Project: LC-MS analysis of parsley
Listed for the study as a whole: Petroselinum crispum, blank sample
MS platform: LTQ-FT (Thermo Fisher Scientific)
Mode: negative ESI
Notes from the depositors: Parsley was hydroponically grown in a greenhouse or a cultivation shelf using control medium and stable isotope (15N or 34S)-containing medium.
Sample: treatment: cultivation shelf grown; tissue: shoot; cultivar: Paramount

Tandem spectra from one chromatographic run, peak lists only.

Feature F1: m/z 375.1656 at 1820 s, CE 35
110.943	383
172.925	311
219.220	125
250.787	215
315.230	716
329.242	999
331.197	140
338.917	152
345.261	484
357.364	269

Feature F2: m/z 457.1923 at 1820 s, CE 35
411.233	999
439.462	101

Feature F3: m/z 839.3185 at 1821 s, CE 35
341.238	330
417.137	156
475.308	999
523.454	123
547.492	151
559.086	121
795.470	174
803.509	147
807.061	184
821.021	172

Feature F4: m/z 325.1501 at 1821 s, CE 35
151.023	164
163.085	940
207.160	51
265.151	146
279.195	999
281.131	40
283.200	286
307.089	55

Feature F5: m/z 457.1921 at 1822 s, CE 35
411.238	999
438.227	49
439.255	60

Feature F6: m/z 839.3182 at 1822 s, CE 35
341.331	111
475.365	999
497.259	61
707.415	118
743.541	55
778.716	67
793.060	71
795.801	107
820.641	74
821.462	70

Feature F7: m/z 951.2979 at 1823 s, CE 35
475.268	999

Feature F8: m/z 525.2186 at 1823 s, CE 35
317.189	52
325.149	131
424.222	48
431.403	61
435.257	66
439.243	41
477.429	41
479.336	999
481.243	64
507.524	199

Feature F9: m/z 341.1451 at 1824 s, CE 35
100.872	517
113.023	858
119.041	999
124.956	170
130.966	256
142.905	372
160.970	940
179.009	797
249.094	326
295.040	399

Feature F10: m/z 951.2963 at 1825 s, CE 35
475.319	999
727.061	40

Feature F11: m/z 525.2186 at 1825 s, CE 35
338.094	43
435.314	91
453.303	165
465.078	49
479.293	999
481.070	232
489.304	43
507.373	78

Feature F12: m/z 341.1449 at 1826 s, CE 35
100.933	947
112.990	999
118.977	992
130.853	281
143.035	829
158.872	439
161.019	836
178.938	886
266.279	61
295.289	820

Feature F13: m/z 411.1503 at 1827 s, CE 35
161.028	303
175.036	479
235.071	793
236.181	195
279.208	579
280.168	377
349.245	243
351.225	542
393.240	999
394.232	284

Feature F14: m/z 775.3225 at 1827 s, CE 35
411.338	999
433.413	67
493.268	74
599.606	41
689.066	60
756.490	138
757.528	70

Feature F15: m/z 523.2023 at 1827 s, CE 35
174.857	246
193.091	89
325.089	171
347.146	127
375.220	91
460.130	100
463.212	472
477.203	986
479.150	99
505.283	999

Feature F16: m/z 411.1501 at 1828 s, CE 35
156.985	279
161.003	210
175.030	491
235.097	999
279.170	226
349.204	220
351.182	602
352.246	257
393.160	900
394.342	411

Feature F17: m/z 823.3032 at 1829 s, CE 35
411.231	999

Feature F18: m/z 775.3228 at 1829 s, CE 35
411.262	999
730.164	46
756.293	47
757.502	51

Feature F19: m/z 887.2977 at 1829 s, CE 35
411.360	135
475.308	999

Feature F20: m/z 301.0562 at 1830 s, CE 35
124.987	144
149.855	45
167.115	166
167.946	999
169.083	455
257.145	74
283.059	860

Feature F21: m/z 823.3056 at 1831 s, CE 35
411.213	999

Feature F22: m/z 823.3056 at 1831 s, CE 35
411.334	999
412.376	412
442.025	49
442.996	53
532.429	40
604.665	69
722.511	46
725.313	52
780.336	49
806.659	129

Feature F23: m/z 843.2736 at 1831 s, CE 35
411.221	582
430.143	41
431.259	999
513.274	171

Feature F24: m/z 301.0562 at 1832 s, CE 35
125.021	129
150.015	57
151.030	46
167.147	121
167.967	999
168.975	462
257.085	71
283.095	884

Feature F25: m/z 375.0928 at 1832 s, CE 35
110.903	999
172.928	488
178.989	144
192.814	90
211.889	79
226.147	71
287.177	159
329.189	260
339.205	123
357.259	72

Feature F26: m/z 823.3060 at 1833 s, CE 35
411.201	999

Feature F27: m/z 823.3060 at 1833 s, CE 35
337.256	112
411.189	999
412.334	538
413.387	662
475.430	126
495.132	155
581.893	108
587.250	175
763.434	103
781.211	133

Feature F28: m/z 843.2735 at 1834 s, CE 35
411.247	615
431.202	999

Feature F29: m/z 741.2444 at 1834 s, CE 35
231.076	47
329.107	403
411.339	999
427.198	56
565.295	61
669.286	66
696.412	154
697.350	378
705.320	65
723.169	101

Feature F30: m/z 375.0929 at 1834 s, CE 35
110.987	520
169.176	68
172.981	858
213.132	100
303.669	73
313.008	67
329.198	999
339.225	70
355.182	75
357.143	213

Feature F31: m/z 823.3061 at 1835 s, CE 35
411.394	446
412.250	207
413.370	999
588.213	80
690.622	65
743.545	59
785.497	80
803.493	57
807.438	66

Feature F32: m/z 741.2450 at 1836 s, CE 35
329.132	386
411.275	999
487.232	51
564.187	41
565.181	63
697.238	123
723.387	60

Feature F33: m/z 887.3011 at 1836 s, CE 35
411.212	116
475.224	999
867.323	51

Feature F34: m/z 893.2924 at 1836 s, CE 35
411.242	999
465.052	63
760.486	54
802.370	51
874.431	59

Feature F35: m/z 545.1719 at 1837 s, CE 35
299.066	51
499.608	59
501.315	999
502.976	76

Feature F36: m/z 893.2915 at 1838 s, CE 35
411.226	999
412.334	102
480.184	45
481.275	90
656.303	59
761.516	48
870.693	117
874.406	62

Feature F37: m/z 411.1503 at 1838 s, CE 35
174.952	399
235.127	374
236.134	651
237.068	190
350.148	286
352.390	315
353.301	280
367.215	999
394.225	661
395.368	429

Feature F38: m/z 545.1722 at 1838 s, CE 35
370.200	66
411.735	43
429.338	42
455.486	49
459.387	101
499.254	76
501.274	999
502.181	67
525.305	70

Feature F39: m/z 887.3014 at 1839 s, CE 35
411.315	93
475.229	999
476.388	869
494.416	197
529.921	155
840.357	104
844.311	85
852.361	93
868.418	114
869.420	87

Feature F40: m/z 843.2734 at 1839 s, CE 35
411.210	447
431.290	999
513.158	60

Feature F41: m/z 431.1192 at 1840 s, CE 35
167.148	92
167.960	237
169.102	55
223.062	58
239.054	113
257.147	205
283.219	94
301.114	999
343.156	54
415.206	575

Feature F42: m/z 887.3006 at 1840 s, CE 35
411.205	113
475.245	999
476.370	113
573.517	46
869.281	66

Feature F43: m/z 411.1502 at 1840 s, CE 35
174.983	321
235.257	365
236.189	549
237.107	193
350.130	188
352.203	590
353.265	236
367.304	999
394.213	899
395.219	315

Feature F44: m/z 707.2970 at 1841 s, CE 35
305.746	660
350.993	550
411.375	654
451.311	457
489.053	870
587.125	479
661.495	627
663.666	979
683.056	879
689.418	999

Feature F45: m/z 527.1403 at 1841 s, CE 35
383.325	81
435.103	50
481.197	999
482.400	68
483.255	127

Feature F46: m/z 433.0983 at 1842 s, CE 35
125.043	54
149.993	77
167.019	75
167.992	250
169.029	72
239.099	113
257.022	183
283.049	91
301.099	999
415.250	608

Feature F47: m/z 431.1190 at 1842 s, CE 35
156.967	262
161.006	74
174.961	112
217.012	283
259.061	78
277.096	563
293.173	107
319.130	359
337.247	999
413.255	229

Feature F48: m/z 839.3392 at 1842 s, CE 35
411.186	999
426.044	121
433.235	166
465.176	320
509.217	283
524.048	254
633.235	202
795.399	220
808.275	176
809.245	399

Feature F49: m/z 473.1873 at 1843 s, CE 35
427.335	999

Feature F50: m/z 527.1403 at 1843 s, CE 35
383.168	44
435.284	70
481.251	999
482.353	103
483.228	98

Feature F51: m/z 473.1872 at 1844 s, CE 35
427.334	999

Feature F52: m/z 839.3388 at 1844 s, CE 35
356.823	167
411.203	999
457.307	112
523.158	110
568.120	98
617.036	115
630.621	169
703.348	134
741.292	93
795.392	565

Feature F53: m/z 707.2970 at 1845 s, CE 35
278.123	542
315.263	823
411.250	673
457.483	764
471.346	553
499.387	522
624.698	999
663.339	572
687.434	771
689.436	958

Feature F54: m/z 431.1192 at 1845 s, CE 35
156.997	214
161.000	74
174.986	108
216.986	277
277.047	582
293.160	112
319.172	402
337.137	999
412.691	65
413.362	112

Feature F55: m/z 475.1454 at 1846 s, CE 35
174.894	179
299.190	155
411.264	225
412.344	120
415.178	352
427.459	116
428.244	826
429.295	309
439.232	123
457.269	999

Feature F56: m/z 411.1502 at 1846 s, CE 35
160.974	107
174.886	164
176.010	134
235.067	262
236.193	384
351.297	113
352.262	278
367.253	999
394.174	571
395.278	204

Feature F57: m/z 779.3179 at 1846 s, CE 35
367.326	74
411.170	999
431.260	91
442.415	80
465.197	297
603.533	89
627.141	217
733.732	76
734.651	244
735.563	182

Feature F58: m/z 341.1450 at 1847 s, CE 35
167.941	310
180.174	179
182.158	118
263.094	999
313.158	647

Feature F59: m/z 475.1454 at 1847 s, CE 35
157.010	100
173.031	128
174.942	189
214.915	84
299.114	179
395.334	94
413.165	145
415.292	333
457.195	999
458.277	278

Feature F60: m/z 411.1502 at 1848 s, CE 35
174.978	67
235.102	122
236.119	123
237.144	63
350.294	88
351.260	61
352.208	116
367.223	999
394.226	345
395.244	127

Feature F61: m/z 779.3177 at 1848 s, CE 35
411.325	999
433.273	45
449.222	53
465.215	146
529.380	50
542.152	52
734.358	146
735.154	83
742.686	44

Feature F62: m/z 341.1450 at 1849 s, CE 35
167.826	999
251.011	186
270.985	572
283.249	465
293.966	648

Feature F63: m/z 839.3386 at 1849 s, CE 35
411.263	408
465.210	400
520.478	555
597.485	561
618.051	406
624.649	490
796.614	366
809.890	961
821.844	303
823.287	999

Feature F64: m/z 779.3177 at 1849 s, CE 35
411.234	999
412.375	615
466.141	405
560.569	146
618.154	126
632.246	135
686.398	96
694.484	172
717.448	138
733.624	128

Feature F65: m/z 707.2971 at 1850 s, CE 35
332.355	651
411.272	281
434.305	389
493.701	438
529.619	999
534.306	426
646.310	642
662.464	656
673.860	503
690.457	416

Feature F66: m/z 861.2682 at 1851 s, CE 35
411.229	999

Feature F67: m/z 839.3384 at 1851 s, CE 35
330.096	260
344.317	286
455.024	336
457.058	428
486.230	321
663.155	650
666.363	999
775.545	715
796.503	471
797.620	258

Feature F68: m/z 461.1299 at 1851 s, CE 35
193.078	144
337.202	609
355.195	999

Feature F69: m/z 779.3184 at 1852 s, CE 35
280.877	85
368.031	81
411.113	618
412.177	999
462.902	143
466.192	172
594.157	109
617.464	202
618.399	89
720.146	115

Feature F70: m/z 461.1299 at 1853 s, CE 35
193.015	154
337.219	682
355.072	999

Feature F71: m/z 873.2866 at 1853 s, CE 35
411.278	999
460.130	244
461.144	196
520.147	341
539.224	183
696.193	202
829.653	527
841.487	205
854.550	187
855.384	567

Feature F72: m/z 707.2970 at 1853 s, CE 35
374.104	526
409.009	375
463.335	806
464.986	390
474.508	318
498.220	346
601.290	662
619.992	302
664.469	999
690.385	689

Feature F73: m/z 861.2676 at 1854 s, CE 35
411.252	999

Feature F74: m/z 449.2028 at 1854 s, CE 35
287.349	140
317.190	194
333.297	56
341.243	80
361.122	58
369.061	56
385.110	204
403.116	999
405.039	57
431.370	67

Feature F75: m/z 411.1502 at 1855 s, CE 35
157.088	169
160.953	229
175.001	369
235.088	999
275.178	121
279.245	55
293.204	133
349.230	229
351.179	623
393.198	882

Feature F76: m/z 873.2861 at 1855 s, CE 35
386.189	166
411.225	820
461.065	318
520.139	175
652.477	205
660.666	273
697.694	185
837.480	255
854.263	799
855.268	999

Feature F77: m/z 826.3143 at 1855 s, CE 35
396.208	152
411.299	961
412.327	895
413.209	999
414.276	429
495.339	299
539.443	116
628.271	117
782.404	510
808.351	420

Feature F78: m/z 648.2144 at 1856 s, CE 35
235.928	177
370.284	158
411.335	999
449.975	250
549.889	158
561.227	232
576.545	155
602.428	230
604.221	344
630.029	304

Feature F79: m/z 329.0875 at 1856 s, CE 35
167.065	999

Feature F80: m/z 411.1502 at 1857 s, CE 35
157.018	130
160.966	187
174.920	350
235.121	716
275.262	104
293.254	104
349.258	221
351.236	487
375.077	77
393.268	999

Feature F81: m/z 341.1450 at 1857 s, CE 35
160.956	281
179.024	999
179.965	228
210.954	215
225.032	353
244.983	209
252.043	541
281.316	253
295.101	651
307.336	230

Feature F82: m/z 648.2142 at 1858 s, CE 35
191.867	100
236.164	97
297.168	155
363.442	98
411.276	999
439.345	256
527.848	169
560.113	105
601.989	261
604.407	219

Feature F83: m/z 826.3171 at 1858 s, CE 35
349.327	126
411.263	571
412.208	999
413.141	656
414.311	568
650.526	281
694.697	291
790.486	206
796.906	99
808.062	140

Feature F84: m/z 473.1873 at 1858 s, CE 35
411.214	226
427.257	325
428.328	999
430.077	43

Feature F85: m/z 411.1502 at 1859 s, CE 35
157.052	201
175.055	502
235.060	999
236.165	361
349.262	258
350.359	196
351.191	394
352.314	364
393.284	710
394.218	580

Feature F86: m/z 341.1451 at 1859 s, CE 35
118.850	189
143.055	999
148.921	126
178.899	653
197.015	105
237.107	109
252.969	337
297.931	146
323.288	510
325.825	156

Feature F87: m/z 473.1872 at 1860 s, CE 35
411.321	195
427.257	277
428.235	999

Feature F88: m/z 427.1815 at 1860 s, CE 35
161.023	180
233.133	55
293.217	42
295.130	999

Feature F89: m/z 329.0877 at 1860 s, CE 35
167.042	999
285.030	74

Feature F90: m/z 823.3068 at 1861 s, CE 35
411.297	999

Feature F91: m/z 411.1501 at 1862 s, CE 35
156.982	235
160.902	256
174.905	442
235.129	902
236.106	196
349.230	288
351.279	642
352.285	201
393.239	999
394.241	273

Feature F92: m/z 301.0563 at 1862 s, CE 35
125.048	120
166.995	97
167.969	999
169.061	423
257.155	60
283.089	810

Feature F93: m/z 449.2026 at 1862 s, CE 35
341.209	102
345.157	116
385.187	221
403.139	999

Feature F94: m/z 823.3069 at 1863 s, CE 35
411.323	999

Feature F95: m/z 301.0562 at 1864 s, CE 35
125.021	133
150.975	49
167.138	116
167.969	996
169.017	525
257.066	54
283.091	999

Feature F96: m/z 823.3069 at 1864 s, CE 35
235.123	43
411.300	999
412.333	110
414.055	87
449.472	42
661.555	58
763.101	66
788.258	73
805.444	106

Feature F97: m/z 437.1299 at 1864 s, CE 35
257.221	318
348.223	259
349.189	313
350.988	238
377.219	225
379.282	305
390.397	304
391.217	999
393.199	708
419.496	157

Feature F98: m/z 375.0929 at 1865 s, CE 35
110.963	744
163.053	137
172.979	999
194.971	287
213.116	173
287.139	91
315.074	135
329.162	441
347.285	165
357.211	201

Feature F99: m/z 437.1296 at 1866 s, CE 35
391.270	999

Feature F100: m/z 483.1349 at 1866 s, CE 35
439.217	999

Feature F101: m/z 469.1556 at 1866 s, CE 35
174.822	124
296.172	96
318.780	94
349.325	156
365.354	103
383.331	94
409.421	248
423.273	292
425.144	999
451.323	495

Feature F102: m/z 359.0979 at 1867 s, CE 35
197.186	56
313.051	999
340.840	52

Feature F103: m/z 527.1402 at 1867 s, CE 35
203.127	139
365.210	785
413.469	191
462.542	155
465.124	166
481.205	179
482.248	999
484.334	464
509.698	353
510.478	381

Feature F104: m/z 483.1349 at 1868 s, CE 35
439.247	999

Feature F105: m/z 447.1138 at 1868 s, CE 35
151.029	299
151.981	497
161.067	236
163.087	563
177.069	390
179.047	309
207.075	432
271.072	586
315.195	999
403.315	207

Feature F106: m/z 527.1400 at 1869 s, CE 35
306.139	234
320.960	249
364.671	229
366.185	550
481.208	379
482.147	999
482.749	301
484.241	430
509.256	238
510.301	386

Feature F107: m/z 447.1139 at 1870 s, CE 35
151.014	296
152.003	443
160.962	212
163.017	437
177.031	237
179.004	251
207.038	197
271.102	413
315.205	999
403.291	227

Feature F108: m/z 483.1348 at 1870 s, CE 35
439.206	999
440.281	403

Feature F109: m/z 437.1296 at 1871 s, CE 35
174.938	109
221.052	124
241.042	455
317.313	84
335.141	999
353.157	110
379.269	273
392.258	424
393.144	194
421.266	295

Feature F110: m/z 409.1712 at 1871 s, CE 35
153.112	72
200.957	43
241.041	150
277.191	192
363.228	999
391.231	129

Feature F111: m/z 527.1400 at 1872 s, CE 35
305.223	390
319.143	151
365.298	999
435.367	160
441.290	539
467.437	192
481.295	990
483.203	453
492.305	138
509.204	128

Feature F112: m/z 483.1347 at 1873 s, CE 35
439.259	703
440.266	999

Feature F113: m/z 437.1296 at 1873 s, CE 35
174.965	106
194.965	122
221.157	167
241.081	521
335.189	999
353.270	108
379.120	332
392.154	378
393.242	274
421.110	316

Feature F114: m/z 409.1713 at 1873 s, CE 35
152.965	104
237.163	42
241.065	340
277.108	290
363.266	999
373.091	62
391.253	62

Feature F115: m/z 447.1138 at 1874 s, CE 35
151.986	536
163.038	497
177.025	247
178.931	275
207.067	302
271.138	545
297.206	193
315.120	999
316.213	253
429.283	203

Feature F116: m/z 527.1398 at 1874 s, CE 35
186.847	112
203.121	190
305.195	199
365.259	555
435.210	137
440.975	176
481.237	999
483.361	395
508.843	273
509.462	114

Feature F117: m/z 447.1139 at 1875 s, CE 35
151.025	192
151.959	503
152.955	176
161.079	240
162.974	421
176.987	276
179.100	320
207.101	286
271.079	500
315.130	999

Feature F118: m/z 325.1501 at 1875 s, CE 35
233.024	41
279.181	999
281.083	64
307.042	61
